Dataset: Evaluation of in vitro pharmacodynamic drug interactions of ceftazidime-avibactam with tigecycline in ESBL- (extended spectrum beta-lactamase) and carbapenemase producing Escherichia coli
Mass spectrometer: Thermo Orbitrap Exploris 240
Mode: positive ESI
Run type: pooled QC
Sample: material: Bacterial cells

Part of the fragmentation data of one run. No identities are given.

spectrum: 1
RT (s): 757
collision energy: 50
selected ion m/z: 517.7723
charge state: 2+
Masse 127.087 Int. 58.50;
Masse 129.102 Int. 54.64;
Masse 228.417 Int. 100.00;
Masse 301.188 Int. 55.96;
Masse 308.135 Int. 56.40;
Masse 538.275 Int. 49.58;
Masse 566.270 Int. 82.13;
Masse 706.357 Int. 68.51;
Masse 763.385 Int. 48.85;
Masse 791.381 Int. 58.45
//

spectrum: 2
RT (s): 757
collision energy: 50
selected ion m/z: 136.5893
Masse 60.056 Int. 11.09;
Masse 70.065 Int. 100.00;
Masse 91.054 Int. 10.36;
Masse 116.071 Int. 8.60
//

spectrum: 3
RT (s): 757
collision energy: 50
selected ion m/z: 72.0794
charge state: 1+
Masse 55.054 Int. 100.00;
Masse 57.057 Int. 12.99;
Masse 72.081 Int. 94.87
//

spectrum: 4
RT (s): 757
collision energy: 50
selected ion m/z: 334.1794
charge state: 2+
Masse 72.081 Int. 19.45;
Masse 84.044 Int. 24.95;
Masse 84.081 Int. 37.77;
Masse 86.060 Int. 34.84;
Masse 94.511 Int. 20.35;
Masse 127.087 Int. 100.00;
Masse 155.082 Int. 31.37;
Masse 228.400 Int. 21.15;
Masse 228.426 Int. 65.04;
Masse 513.281 Int. 56.79
//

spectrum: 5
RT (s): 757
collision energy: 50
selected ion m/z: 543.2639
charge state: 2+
Masse 127.087 Int. 15.34;
Masse 222.568 Int. 10.01;
Masse 228.417 Int. 100.00;
Masse 293.047 Int. 10.27;
Masse 710.896 Int. 11.58;
Masse 747.333 Int. 22.06
//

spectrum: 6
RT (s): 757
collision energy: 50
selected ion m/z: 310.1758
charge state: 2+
Masse 84.081 Int. 100.00;
Masse 91.054 Int. 20.73;
Masse 119.049 Int. 17.38;
Masse 129.102 Int. 25.51;
Masse 130.086 Int. 36.87;
Masse 136.076 Int. 78.42;
Masse 147.113 Int. 30.57;
Masse 228.417 Int. 22.89;
Masse 310.176 Int. 11.44
//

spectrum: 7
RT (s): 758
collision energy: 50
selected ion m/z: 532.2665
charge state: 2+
Masse 127.087 Int. 19.54;
Masse 143.082 Int. 11.56;
Masse 155.082 Int. 8.95;
Masse 171.077 Int. 10.48;
Masse 228.417 Int. 100.00;
Masse 554.305 Int. 12.45;
Masse 625.341 Int. 11.43;
Masse 652.976 Int. 8.39;
Masse 722.393 Int. 9.50;
Masse 892.464 Int. 10.30
//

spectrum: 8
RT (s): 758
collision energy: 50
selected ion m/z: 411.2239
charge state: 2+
Masse 101.071 Int. 23.66;
Masse 129.102 Int. 28.47;
Masse 130.086 Int. 59.18;
Masse 136.076 Int. 95.12;
Masse 147.113 Int. 49.78;
Masse 174.091 Int. 22.34;
Masse 192.102 Int. 19.27;
Masse 228.398 Int. 32.18;
Masse 228.430 Int. 61.87;
Masse 237.123 Int. 100.00
//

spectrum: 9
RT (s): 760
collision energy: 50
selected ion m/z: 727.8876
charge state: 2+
Masse 171.076 Int. 43.19;
Masse 200.092 Int. 21.35;
Masse 200.692 Int. 17.61;
Masse 228.400 Int. 22.81;
Masse 228.426 Int. 49.51;
Masse 307.885 Int. 18.80;
Masse 359.333 Int. 17.88;
Masse 408.798 Int. 17.61;
Masse 727.890 Int. 100.00;
Masse 1393.243 Int. 18.38
//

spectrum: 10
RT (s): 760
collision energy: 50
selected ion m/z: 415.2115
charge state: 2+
Masse 115.087 Int. 38.31;
Masse 126.055 Int. 49.85;
Masse 127.086 Int. 45.48;
Masse 228.404 Int. 100.00;
Masse 228.434 Int. 56.88;
Masse 228.452 Int. 56.20;
Masse 242.992 Int. 35.40;
Masse 245.170 Int. 36.23;
Masse 359.593 Int. 33.69;
Masse 613.338 Int. 56.20
//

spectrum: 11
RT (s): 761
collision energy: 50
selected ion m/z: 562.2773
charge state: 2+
Masse 127.087 Int. 85.01;
Masse 159.456 Int. 37.21;
Masse 189.718 Int. 37.33;
Masse 199.599 Int. 33.86;
Masse 228.418 Int. 100.00;
Masse 678.211 Int. 38.65;
Masse 811.404 Int. 56.20
//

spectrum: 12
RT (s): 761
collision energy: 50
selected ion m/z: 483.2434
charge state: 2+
Masse 125.581 Int. 12.01;
Masse 127.087 Int. 18.15;
Masse 186.497 Int. 12.01;
Masse 228.417 Int. 100.00;
Masse 328.192 Int. 12.40;
Masse 450.251 Int. 12.78;
Masse 480.006 Int. 12.05;
Masse 648.546 Int. 11.66;
Masse 653.342 Int. 31.23;
Masse 724.371 Int. 18.97
//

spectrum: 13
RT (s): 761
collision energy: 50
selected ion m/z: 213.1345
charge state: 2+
Masse 60.056 Int. 8.07;
Masse 69.070 Int. 4.04;
Masse 70.065 Int. 21.01;
Masse 83.060 Int. 19.43;
Masse 86.096 Int. 27.42;
Masse 93.045 Int. 13.42;
Masse 110.071 Int. 100.00;
Masse 116.070 Int. 6.77;
Masse 175.119 Int. 19.95;
Masse 288.203 Int. 13.42
//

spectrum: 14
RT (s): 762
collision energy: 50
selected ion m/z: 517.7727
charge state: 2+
Masse 124.855 Int. 27.25;
Masse 129.102 Int. 28.61;
Masse 134.509 Int. 27.88;
Masse 228.428 Int. 100.00;
Masse 268.173 Int. 26.93;
Masse 308.136 Int. 24.01;
Masse 712.929 Int. 24.38
//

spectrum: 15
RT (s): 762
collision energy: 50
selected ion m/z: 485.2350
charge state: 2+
Masse 110.482 Int. 14.94;
Masse 127.086 Int. 15.44;
Masse 129.102 Int. 23.39;
Masse 228.410 Int. 100.00;
Masse 521.283 Int. 16.91;
Masse 525.136 Int. 17.19;
Masse 765.600 Int. 18.58
//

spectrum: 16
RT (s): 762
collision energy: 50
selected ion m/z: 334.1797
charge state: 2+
Masse 84.081 Int. 44.41;
Masse 86.060 Int. 34.89;
Masse 127.086 Int. 100.00;
Masse 129.102 Int. 41.92;
Masse 130.106 Int. 28.91;
Masse 143.082 Int. 18.48;
Masse 155.082 Int. 28.12;
Masse 175.119 Int. 26.22;
Masse 228.417 Int. 92.68;
Masse 513.278 Int. 67.43
//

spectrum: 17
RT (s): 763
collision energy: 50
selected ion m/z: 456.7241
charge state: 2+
Masse 127.086 Int. 41.70;
Masse 129.103 Int. 83.69;
Masse 130.178 Int. 44.26;
Masse 187.108 Int. 100.00;
Masse 212.831 Int. 40.80;
Masse 228.401 Int. 52.00;
Masse 228.429 Int. 65.33;
Masse 299.591 Int. 37.99;
Masse 674.821 Int. 45.61
//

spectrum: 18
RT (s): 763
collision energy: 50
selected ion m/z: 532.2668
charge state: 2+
Masse 127.051 Int. 29.66;
Masse 127.087 Int. 31.71;
Masse 143.081 Int. 22.56;
Masse 171.077 Int. 27.22;
Masse 228.417 Int. 100.00;
Masse 361.701 Int. 30.83;
Masse 554.309 Int. 46.19;
Masse 625.339 Int. 21.96;
Masse 722.388 Int. 31.01;
Masse 779.416 Int. 27.54
//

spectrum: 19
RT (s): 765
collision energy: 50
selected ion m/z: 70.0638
Masse 43.054 Int. 1.12;
Masse 68.049 Int. 1.09;
Masse 70.065 Int. 100.00
//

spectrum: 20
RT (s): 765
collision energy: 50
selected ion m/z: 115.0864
Masse 70.065 Int. 100.00;
Masse 115.087 Int. 8.17
//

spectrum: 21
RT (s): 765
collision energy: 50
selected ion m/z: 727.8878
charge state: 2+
Masse 171.077 Int. 47.14;
Masse 228.403 Int. 85.99;
Masse 228.435 Int. 47.73;
Masse 263.272 Int. 24.18;
Masse 397.166 Int. 20.32;
Masse 559.747 Int. 20.20;
Masse 727.889 Int. 100.00;
Masse 1388.875 Int. 24.68
//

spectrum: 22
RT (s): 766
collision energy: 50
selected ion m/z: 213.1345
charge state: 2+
Masse 60.056 Int. 9.33;
Masse 70.065 Int. 21.72;
Masse 83.060 Int. 20.17;
Masse 86.096 Int. 27.98;
Masse 93.045 Int. 14.31;
Masse 110.071 Int. 100.00;
Masse 116.071 Int. 6.58;
Masse 175.119 Int. 19.59;
Masse 228.417 Int. 8.33;
Masse 288.203 Int. 12.07
//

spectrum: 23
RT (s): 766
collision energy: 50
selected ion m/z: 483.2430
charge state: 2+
Masse 107.676 Int. 13.35;
Masse 110.071 Int. 21.19;
Masse 117.066 Int. 16.77;
Masse 155.082 Int. 13.27;
Masse 158.098 Int. 14.92;
Masse 199.284 Int. 15.26;
Masse 228.423 Int. 100.00;
Masse 366.422 Int. 14.25;
Masse 653.331 Int. 24.63;
Masse 724.370 Int. 28.56
//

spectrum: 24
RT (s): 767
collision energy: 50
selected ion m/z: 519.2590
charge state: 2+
Masse 200.059 Int. 7.12;
Masse 228.424 Int. 100.00;
Masse 295.076 Int. 6.95;
Masse 497.266 Int. 14.17
//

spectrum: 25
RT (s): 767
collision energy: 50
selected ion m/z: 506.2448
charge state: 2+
Masse 119.445 Int. 8.38;
Masse 192.532 Int. 9.27;
Masse 209.782 Int. 8.95;
Masse 228.397 Int. 34.03;
Masse 228.429 Int. 100.00;
Masse 387.733 Int. 9.30;
Masse 423.341 Int. 9.53
//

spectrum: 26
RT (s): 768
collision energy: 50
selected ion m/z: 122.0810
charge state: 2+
Masse 56.050 Int. 20.30;
Masse 57.053 Int. 37.92;
Masse 58.037 Int. 19.10;
Masse 68.453 Int. 12.74;
Masse 70.065 Int. 100.00;
Masse 71.068 Int. 12.04;
Masse 84.081 Int. 54.54;
Masse 95.049 Int. 14.88;
Masse 105.074 Int. 45.07;
Masse 228.426 Int. 57.52
//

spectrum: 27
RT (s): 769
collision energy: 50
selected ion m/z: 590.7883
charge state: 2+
Masse 127.087 Int. 42.85;
Masse 190.673 Int. 30.47;
Masse 228.411 Int. 100.00;
Masse 578.223 Int. 29.05;
Masse 640.015 Int. 33.91
//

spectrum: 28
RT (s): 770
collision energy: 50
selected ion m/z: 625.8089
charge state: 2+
Masse 135.516 Int. 30.13;
Masse 140.529 Int. 30.59;
Masse 146.068 Int. 32.98;
Masse 168.795 Int. 39.60;
Masse 228.403 Int. 100.00;
Masse 228.434 Int. 91.65;
Masse 603.811 Int. 53.03;
Masse 751.980 Int. 36.08
//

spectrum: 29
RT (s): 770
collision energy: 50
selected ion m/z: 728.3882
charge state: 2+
Masse 151.108 Int. 6.26;
Masse 171.077 Int. 9.91;
Masse 228.411 Int. 100.00;
Masse 728.389 Int. 24.37;
Masse 910.395 Int. 7.76
//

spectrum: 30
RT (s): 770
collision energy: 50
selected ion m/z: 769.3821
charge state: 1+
Masse 84.081 Int. 62.84;
Masse 125.992 Int. 34.55;
Masse 127.087 Int. 100.00;
Masse 129.103 Int. 68.41;
Masse 155.082 Int. 60.06;
Masse 226.156 Int. 38.70;
Masse 301.187 Int. 63.82;
Masse 325.857 Int. 42.19;
Masse 597.340 Int. 80.66;
Masse 769.378 Int. 89.31
//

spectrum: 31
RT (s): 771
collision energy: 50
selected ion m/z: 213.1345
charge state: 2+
Masse 60.056 Int. 8.50;
Masse 70.065 Int. 22.73;
Masse 83.060 Int. 16.33;
Masse 86.096 Int. 32.30;
Masse 93.045 Int. 15.12;
Masse 110.071 Int. 100.00;
Masse 116.071 Int. 7.21;
Masse 175.119 Int. 20.70;
Masse 228.428 Int. 11.51;
Masse 288.203 Int. 9.70
//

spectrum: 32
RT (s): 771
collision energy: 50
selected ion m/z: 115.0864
Masse 70.065 Int. 100.00;
Masse 115.087 Int. 9.52
//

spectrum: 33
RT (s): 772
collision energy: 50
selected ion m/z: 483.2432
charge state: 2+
Masse 110.072 Int. 13.93;
Masse 118.149 Int. 14.79;
Masse 127.087 Int. 14.71;
Masse 152.262 Int. 12.78;
Masse 160.969 Int. 12.89;
Masse 228.418 Int. 100.00;
Masse 362.009 Int. 13.49;
Masse 518.578 Int. 12.45;
Masse 724.375 Int. 18.64
//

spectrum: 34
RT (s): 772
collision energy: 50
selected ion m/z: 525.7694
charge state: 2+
Masse 119.364 Int. 29.20;
Masse 129.103 Int. 41.16;
Masse 228.403 Int. 100.00;
Masse 228.446 Int. 46.51;
Masse 282.449 Int. 34.81;
Masse 670.192 Int. 35.89;
Masse 700.036 Int. 38.43
//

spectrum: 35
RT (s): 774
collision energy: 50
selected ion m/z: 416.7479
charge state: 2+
Masse 129.102 Int. 27.27;
Masse 130.739 Int. 24.54;
Masse 173.128 Int. 100.00;
Masse 179.592 Int. 23.03;
Masse 228.402 Int. 83.94;
Masse 228.435 Int. 60.84;
Masse 280.230 Int. 24.17;
Masse 486.273 Int. 27.12;
Masse 600.470 Int. 22.08;
Masse 632.375 Int. 33.86
//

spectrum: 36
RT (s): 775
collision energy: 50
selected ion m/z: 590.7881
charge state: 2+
Masse 127.087 Int. 8.43;
Masse 171.477 Int. 7.76;
Masse 228.417 Int. 100.00;
Masse 276.396 Int. 6.86;
Masse 406.329 Int. 7.28;
Masse 504.879 Int. 7.80;
Masse 567.248 Int. 8.26
//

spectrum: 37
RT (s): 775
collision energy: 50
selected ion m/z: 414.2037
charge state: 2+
Masse 98.873 Int. 11.43;
Masse 127.087 Int. 25.39;
Masse 129.102 Int. 25.15;
Masse 130.086 Int. 11.81;
Masse 147.112 Int. 13.75;
Masse 187.107 Int. 16.50;
Masse 228.417 Int. 100.00;
Masse 244.165 Int. 21.86;
Masse 301.189 Int. 19.47;
Masse 446.635 Int. 11.36
//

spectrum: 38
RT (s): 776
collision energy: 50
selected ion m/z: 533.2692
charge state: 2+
Masse 117.465 Int. 16.13;
Masse 143.097 Int. 13.76;
Masse 176.074 Int. 15.54;
Masse 187.108 Int. 17.19;
Masse 228.400 Int. 84.81;
Masse 228.433 Int. 100.00;
Masse 364.634 Int. 17.14;
Masse 397.921 Int. 19.80;
Masse 612.311 Int. 21.84;
Masse 629.683 Int. 15.11
//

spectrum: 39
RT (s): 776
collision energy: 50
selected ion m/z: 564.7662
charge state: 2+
Masse 127.087 Int. 8.91;
Masse 149.188 Int. 7.54;
Masse 155.081 Int. 8.76;
Masse 200.619 Int. 7.18;
Masse 228.397 Int. 40.23;
Masse 228.429 Int. 100.00;
Masse 238.469 Int. 7.20;
Masse 354.679 Int. 8.68;
Masse 368.788 Int. 8.38
//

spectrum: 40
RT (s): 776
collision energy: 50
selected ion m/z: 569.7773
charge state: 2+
Masse 127.087 Int. 38.40;
Masse 127.859 Int. 24.52;
Masse 129.103 Int. 32.28;
Masse 143.081 Int. 27.98;
Masse 161.336 Int. 24.77;
Masse 171.076 Int. 39.04;
Masse 228.409 Int. 100.00;
Masse 492.136 Int. 23.84;
Masse 638.771 Int. 25.29
//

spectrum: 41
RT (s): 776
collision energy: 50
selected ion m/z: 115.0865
Masse 70.065 Int. 100.00;
Masse 115.087 Int. 9.14
//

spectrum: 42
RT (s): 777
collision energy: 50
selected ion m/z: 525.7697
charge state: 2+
Masse 126.236 Int. 12.28;
Masse 201.367 Int. 13.81;
Masse 228.398 Int. 49.51;
Masse 228.430 Int. 100.00;
Masse 274.859 Int. 12.02;
Masse 401.216 Int. 15.87
//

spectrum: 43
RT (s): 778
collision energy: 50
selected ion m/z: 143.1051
Masse 70.065 Int. 100.00;
Masse 99.056 Int. 44.41;
Masse 112.087 Int. 44.82;
Masse 127.099 Int. 41.24
//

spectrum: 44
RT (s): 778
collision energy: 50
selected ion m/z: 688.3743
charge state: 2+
Masse 143.082 Int. 52.05;
Masse 179.501 Int. 30.44;
Masse 179.522 Int. 35.35;
Masse 228.427 Int. 100.00;
Masse 603.327 Int. 68.65
//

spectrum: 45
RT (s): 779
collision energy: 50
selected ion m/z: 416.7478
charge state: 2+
Masse 89.687 Int. 9.61;
Masse 150.782 Int. 9.34;
Masse 228.409 Int. 100.00;
Masse 228.439 Int. 19.76;
Masse 245.089 Int. 9.30;
Masse 283.600 Int. 10.10;
Masse 495.369 Int. 11.90
//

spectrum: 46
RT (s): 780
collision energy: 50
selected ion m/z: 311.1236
Masse 84.081 Int. 100.00;
Masse 110.071 Int. 27.29;
Masse 130.087 Int. 14.38;
Masse 190.823 Int. 12.93
//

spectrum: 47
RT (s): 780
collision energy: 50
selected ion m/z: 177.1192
Masse 60.056 Int. 36.33;
Masse 61.053 Int. 4.32;
Masse 61.059 Int. 4.67;
Masse 70.065 Int. 100.00;
Masse 71.068 Int. 29.22;
Masse 72.072 Int. 14.47;
Masse 117.074 Int. 5.22;
Masse 118.075 Int. 17.74;
Masse 132.102 Int. 6.25;
Masse 160.098 Int. 5.82
//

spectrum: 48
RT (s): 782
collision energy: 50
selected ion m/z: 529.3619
Masse 70.065 Int. 69.04;
Masse 88.202 Int. 44.14;
Masse 141.623 Int. 41.14;
Masse 228.402 Int. 89.06;
Masse 228.429 Int. 100.00;
Masse 458.005 Int. 49.83
//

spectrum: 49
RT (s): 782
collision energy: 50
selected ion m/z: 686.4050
Masse 82.597 Int. 13.44;
Masse 228.424 Int. 100.00;
Masse 487.396 Int. 15.21;
Masse 683.357 Int. 13.00
//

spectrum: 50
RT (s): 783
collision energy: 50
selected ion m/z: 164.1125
Masse 74.079 Int. 100.00;
Masse 107.132 Int. 26.03;
Masse 115.125 Int. 24.34;
Masse 117.104 Int. 82.03;
Masse 164.113 Int. 86.43
//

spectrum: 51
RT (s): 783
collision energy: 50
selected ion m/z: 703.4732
Masse 139.240 Int. 14.12;
Masse 228.418 Int. 100.00;
Masse 239.471 Int. 13.32
//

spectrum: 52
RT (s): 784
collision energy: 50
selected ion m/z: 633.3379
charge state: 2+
Masse 179.425 Int. 42.33;
Masse 221.804 Int. 43.53;
Masse 228.428 Int. 100.00;
Masse 319.195 Int. 44.80
//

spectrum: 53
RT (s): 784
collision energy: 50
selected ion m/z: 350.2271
Masse 66.650 Int. 17.35;
Masse 70.065 Int. 26.56;
Masse 75.200 Int. 15.30;
Masse 80.706 Int. 18.10;
Masse 89.630 Int. 17.16;
Masse 122.223 Int. 15.62;
Masse 196.997 Int. 19.23;
Masse 228.406 Int. 100.00;
Masse 228.437 Int. 32.06
//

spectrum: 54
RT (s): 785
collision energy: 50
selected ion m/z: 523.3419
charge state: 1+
Masse 56.412 Int. 23.83;
Masse 63.873 Int. 31.42;
Masse 70.065 Int. 34.08;
Masse 160.751 Int. 26.56;
Masse 175.119 Int. 100.00;
Masse 228.399 Int. 58.25;
Masse 228.429 Int. 72.56;
Masse 333.571 Int. 32.15
//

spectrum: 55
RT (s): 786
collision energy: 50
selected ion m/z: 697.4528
Masse 118.679 Int. 10.37;
Masse 143.254 Int. 10.71;
Masse 150.156 Int. 10.63;
Masse 175.119 Int. 15.87;
Masse 228.417 Int. 100.00;
Masse 274.094 Int. 9.71
//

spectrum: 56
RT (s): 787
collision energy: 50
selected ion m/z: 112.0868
Masse 68.050 Int. 19.62;
Masse 70.065 Int. 59.91;
Masse 95.060 Int. 100.00;
Masse 112.087 Int. 71.29
//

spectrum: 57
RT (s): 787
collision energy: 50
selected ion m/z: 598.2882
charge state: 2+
Masse 144.095 Int. 23.30;
Masse 152.262 Int. 20.68;
Masse 171.078 Int. 24.55;
Masse 228.399 Int. 52.44;
Masse 228.430 Int. 100.00;
Masse 428.192 Int. 22.77;
Masse 495.363 Int. 20.24;
Masse 1092.557 Int. 26.68
//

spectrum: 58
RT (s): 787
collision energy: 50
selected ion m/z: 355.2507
Masse 106.122 Int. 100.00;
Masse 136.020 Int. 82.47;
Masse 160.156 Int. 94.29;
Masse 195.815 Int. 82.37
//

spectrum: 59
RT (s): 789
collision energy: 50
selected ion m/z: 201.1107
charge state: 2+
Masse 60.056 Int. 4.61;
Masse 70.065 Int. 100.00;
Masse 79.293 Int. 4.20;
Masse 84.044 Int. 11.18;
Masse 116.071 Int. 6.35;
Masse 160.999 Int. 4.51;
Masse 175.120 Int. 5.92;
Masse 228.427 Int. 10.28;
Masse 281.033 Int. 4.20;
Masse 304.162 Int. 7.40
//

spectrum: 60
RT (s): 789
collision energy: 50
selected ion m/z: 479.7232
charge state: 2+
Masse 118.200 Int. 16.60;
Masse 206.170 Int. 18.66;
Masse 228.423 Int. 100.00;
Masse 643.217 Int. 19.23;
Masse 718.355 Int. 17.07;
Masse 782.361 Int. 26.17;
Masse 803.083 Int. 18.20
//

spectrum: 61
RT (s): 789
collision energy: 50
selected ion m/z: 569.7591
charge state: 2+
Masse 153.680 Int. 21.33;
Masse 155.082 Int. 26.54;
Masse 182.270 Int. 22.13;
Masse 228.410 Int. 100.00;
Masse 228.437 Int. 38.57;
Masse 395.425 Int. 20.83;
Masse 420.106 Int. 24.99;
Masse 564.341 Int. 22.57;
Masse 599.357 Int. 23.10;
Masse 895.398 Int. 28.27
//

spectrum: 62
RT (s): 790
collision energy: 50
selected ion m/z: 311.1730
Masse 56.049 Int. 4.25;
Masse 84.081 Int. 100.00;
Masse 85.084 Int. 44.51;
Masse 129.102 Int. 4.09
//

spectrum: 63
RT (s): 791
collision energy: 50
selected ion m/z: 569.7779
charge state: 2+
Masse 127.086 Int. 14.47;
Masse 143.082 Int. 15.67;
Masse 171.076 Int. 24.10;
Masse 228.417 Int. 100.00;
Masse 258.262 Int. 10.61;
Masse 372.227 Int. 17.38;
Masse 421.322 Int. 10.51;
Masse 505.752 Int. 11.91;
Masse 628.274 Int. 11.47;
Masse 693.085 Int. 12.37
//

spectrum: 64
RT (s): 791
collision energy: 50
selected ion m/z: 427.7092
Masse 70.065 Int. 100.00;
Masse 84.045 Int. 18.77;
Masse 98.982 Int. 11.15;
Masse 102.055 Int. 14.79
//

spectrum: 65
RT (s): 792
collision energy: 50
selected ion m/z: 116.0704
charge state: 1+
Masse 70.065 Int. 100.00;
Masse 116.071 Int. 21.45
//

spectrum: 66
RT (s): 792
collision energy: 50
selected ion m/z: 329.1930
Masse 70.065 Int. 100.00;
Masse 109.999 Int. 5.49;
Masse 195.114 Int. 8.26;
Masse 216.765 Int. 6.29
//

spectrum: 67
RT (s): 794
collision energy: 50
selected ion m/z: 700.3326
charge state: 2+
Masse 228.407 Int. 100.00;
Masse 439.392 Int. 15.55;
Masse 500.190 Int. 16.43;
Masse 797.787 Int. 19.57;
Masse 1036.135 Int. 16.99;
Masse 1073.262 Int. 15.69;
Masse 1173.124 Int. 16.72
//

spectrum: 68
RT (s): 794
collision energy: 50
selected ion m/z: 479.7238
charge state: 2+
Masse 143.519 Int. 15.93;
Masse 172.457 Int. 15.81;
Masse 220.056 Int. 19.12;
Masse 228.397 Int. 29.05;
Masse 228.428 Int. 100.00;
Masse 230.019 Int. 17.59;
Masse 851.140 Int. 18.12
//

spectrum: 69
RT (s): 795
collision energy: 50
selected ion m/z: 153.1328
Masse 89.097 Int. 100.00;
Masse 136.106 Int. 14.54
//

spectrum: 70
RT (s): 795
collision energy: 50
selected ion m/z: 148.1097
Masse 84.081 Int. 30.25;
Masse 85.084 Int. 100.00;
Masse 131.090 Int. 19.27
//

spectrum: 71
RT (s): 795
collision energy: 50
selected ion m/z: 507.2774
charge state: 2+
Masse 110.209 Int. 8.76;
Masse 127.282 Int. 8.20;
Masse 160.918 Int. 8.76;
Masse 161.649 Int. 9.50;
Masse 164.990 Int. 8.29;
Masse 228.424 Int. 100.00;
Masse 507.280 Int. 16.54
//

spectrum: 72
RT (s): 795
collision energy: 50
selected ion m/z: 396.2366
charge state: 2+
Masse 84.081 Int. 100.00;
Masse 109.681 Int. 21.64;
Masse 139.162 Int. 22.05;
Masse 152.802 Int. 20.81;
Masse 158.369 Int. 20.86;
Masse 180.965 Int. 22.49;
Masse 228.426 Int. 62.26;
Masse 282.765 Int. 21.14;
Masse 778.295 Int. 23.60
//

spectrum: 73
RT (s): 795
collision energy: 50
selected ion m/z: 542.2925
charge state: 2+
Masse 127.087 Int. 30.69;
Masse 129.102 Int. 23.63;
Masse 147.113 Int. 18.18;
Masse 228.357 Int. 17.33;
Masse 228.414 Int. 79.25;
Masse 228.467 Int. 15.39;
Masse 244.165 Int. 54.64;
Masse 301.188 Int. 29.27;
Masse 414.236 Int. 100.00;
Masse 542.293 Int. 50.44
//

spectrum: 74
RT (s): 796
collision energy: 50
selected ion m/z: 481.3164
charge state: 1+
Masse 58.065 Int. 81.45;
Masse 70.065 Int. 96.58;
Masse 73.059 Int. 93.36;
Masse 157.935 Int. 97.90;
Masse 225.123 Int. 77.10;
Masse 241.725 Int. 86.38;
Masse 470.273 Int. 100.00
//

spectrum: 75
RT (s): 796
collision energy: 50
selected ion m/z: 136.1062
Masse 89.097 Int. 100.00;
Masse 136.106 Int. 22.61
//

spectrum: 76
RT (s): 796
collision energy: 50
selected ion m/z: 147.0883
Masse 84.081 Int. 100.00;
Masse 130.086 Int. 18.58
//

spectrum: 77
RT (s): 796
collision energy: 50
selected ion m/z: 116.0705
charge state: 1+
Masse 70.065 Int. 100.00;
Masse 116.070 Int. 22.17
//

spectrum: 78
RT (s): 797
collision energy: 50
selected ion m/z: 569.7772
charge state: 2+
Masse 211.305 Int. 26.78;
Masse 228.384 Int. 33.25;
Masse 228.406 Int. 100.00;
Masse 228.457 Int. 29.76;
Masse 268.421 Int. 23.23;
Masse 362.016 Int. 23.91;
Masse 362.156 Int. 22.02;
Masse 382.095 Int. 24.06;
Masse 756.955 Int. 24.85;
Masse 885.672 Int. 29.57
//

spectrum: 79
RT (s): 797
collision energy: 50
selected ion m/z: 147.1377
Masse 84.081 Int. 100.00;
Masse 130.086 Int. 18.85
//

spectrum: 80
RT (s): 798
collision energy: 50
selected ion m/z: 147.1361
Masse 84.081 Int. 100.00;
Masse 130.086 Int. 16.49
//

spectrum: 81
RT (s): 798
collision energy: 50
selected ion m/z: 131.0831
Masse 84.081 Int. 24.39;
Masse 85.084 Int. 100.00
//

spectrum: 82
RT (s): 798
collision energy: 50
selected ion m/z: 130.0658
Masse 84.081 Int. 100.00
//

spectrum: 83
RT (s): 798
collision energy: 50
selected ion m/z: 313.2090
Masse 94.691 Int. 53.81;
Masse 143.030 Int. 47.17;
Masse 195.113 Int. 70.07;
Masse 228.407 Int. 100.00;
Masse 228.433 Int. 83.69
//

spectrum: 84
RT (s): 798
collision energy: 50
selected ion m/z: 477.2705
Masse 70.065 Int. 60.69;
Masse 84.081 Int. 59.81;
Masse 157.065 Int. 89.89;
Masse 185.062 Int. 62.89;
Masse 200.877 Int. 60.64;
Masse 203.070 Int. 84.91;
Masse 220.862 Int. 60.45;
Masse 247.117 Int. 56.93;
Masse 282.059 Int. 57.52;
Masse 331.162 Int. 100.00
//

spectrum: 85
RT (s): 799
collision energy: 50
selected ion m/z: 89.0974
Masse 40.292 Int. 2.06;
Masse 59.059 Int. 20.31;
Masse 64.394 Int. 2.19;
Masse 89.097 Int. 100.00
//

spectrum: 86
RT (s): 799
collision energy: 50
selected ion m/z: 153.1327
Masse 89.097 Int. 100.00;
Masse 136.106 Int. 13.60
//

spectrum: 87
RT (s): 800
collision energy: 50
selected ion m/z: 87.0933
Masse 41.039 Int. 16.23;
Masse 42.042 Int. 23.11;
Masse 70.073 Int. 100.00
//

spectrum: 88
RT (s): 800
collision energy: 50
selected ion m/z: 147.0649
Masse 84.081 Int. 100.00;
Masse 130.086 Int. 20.50
//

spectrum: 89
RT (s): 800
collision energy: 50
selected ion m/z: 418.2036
Masse 52.011 Int. 51.03;
Masse 70.065 Int. 100.00;
Masse 84.081 Int. 70.26;
Masse 102.081 Int. 48.17;
Masse 194.057 Int. 51.12;
Masse 383.005 Int. 47.63
//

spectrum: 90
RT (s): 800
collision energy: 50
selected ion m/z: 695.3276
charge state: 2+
Masse 146.623 Int. 15.22;
Masse 206.566 Int. 14.94;
Masse 228.331 Int. 13.56;
Masse 228.380 Int. 42.43;
Masse 228.429 Int. 100.00;
Masse 228.485 Int. 15.30;
Masse 582.299 Int. 25.56;
Masse 683.352 Int. 16.17;
Masse 695.330 Int. 48.85;
Masse 950.487 Int. 17.58
//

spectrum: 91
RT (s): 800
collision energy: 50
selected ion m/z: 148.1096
Masse 84.081 Int. 31.47;
Masse 85.084 Int. 100.00;
Masse 131.090 Int. 20.47
//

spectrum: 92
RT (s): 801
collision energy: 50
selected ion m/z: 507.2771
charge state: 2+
Masse 115.087 Int. 8.51;
Masse 140.386 Int. 9.93;
Masse 143.118 Int. 29.64;
Masse 228.417 Int. 100.00;
Masse 400.598 Int. 8.12;
Masse 407.306 Int. 8.45;
Masse 413.713 Int. 18.88;
Masse 422.228 Int. 12.13;
Masse 507.274 Int. 46.78;
Masse 826.421 Int. 18.07
//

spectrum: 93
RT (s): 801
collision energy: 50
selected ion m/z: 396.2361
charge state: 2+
Masse 84.081 Int. 73.58;
Masse 88.847 Int. 5.76;
Masse 120.081 Int. 9.22;
Masse 163.181 Int. 6.96;
Masse 228.410 Int. 100.00;
Masse 228.441 Int. 11.57;
Masse 231.146 Int. 6.74;
Masse 259.144 Int. 10.33;
Masse 710.695 Int. 6.24
//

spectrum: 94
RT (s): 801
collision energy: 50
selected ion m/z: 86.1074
Masse 41.038 Int. 32.58;
Masse 69.070 Int. 100.00
//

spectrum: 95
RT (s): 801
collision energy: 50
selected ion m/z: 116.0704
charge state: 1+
Masse 70.065 Int. 100.00;
Masse 116.070 Int. 20.43
//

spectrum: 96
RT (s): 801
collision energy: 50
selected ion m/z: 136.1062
Masse 89.097 Int. 100.00;
Masse 136.106 Int. 20.36
//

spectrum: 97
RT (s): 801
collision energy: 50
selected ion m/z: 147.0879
Masse 84.081 Int. 100.00;
Masse 130.086 Int. 18.73
//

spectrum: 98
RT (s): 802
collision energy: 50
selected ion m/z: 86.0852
Masse 41.038 Int. 27.61;
Masse 69.070 Int. 100.00
//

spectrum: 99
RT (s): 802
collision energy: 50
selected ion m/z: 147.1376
Masse 84.081 Int. 100.00;
Masse 130.086 Int. 19.90
//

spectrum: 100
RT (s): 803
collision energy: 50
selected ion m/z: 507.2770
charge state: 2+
Masse 130.695 Int. 18.86;
Masse 130.931 Int. 21.48;
Masse 143.118 Int. 43.33;
Masse 203.315 Int. 23.54;
Masse 228.392 Int. 52.93;
Masse 228.407 Int. 100.00;
Masse 228.442 Int. 34.13;
Masse 228.460 Int. 34.25;
Masse 414.213 Int. 28.76;
Masse 827.409 Int. 21.91
//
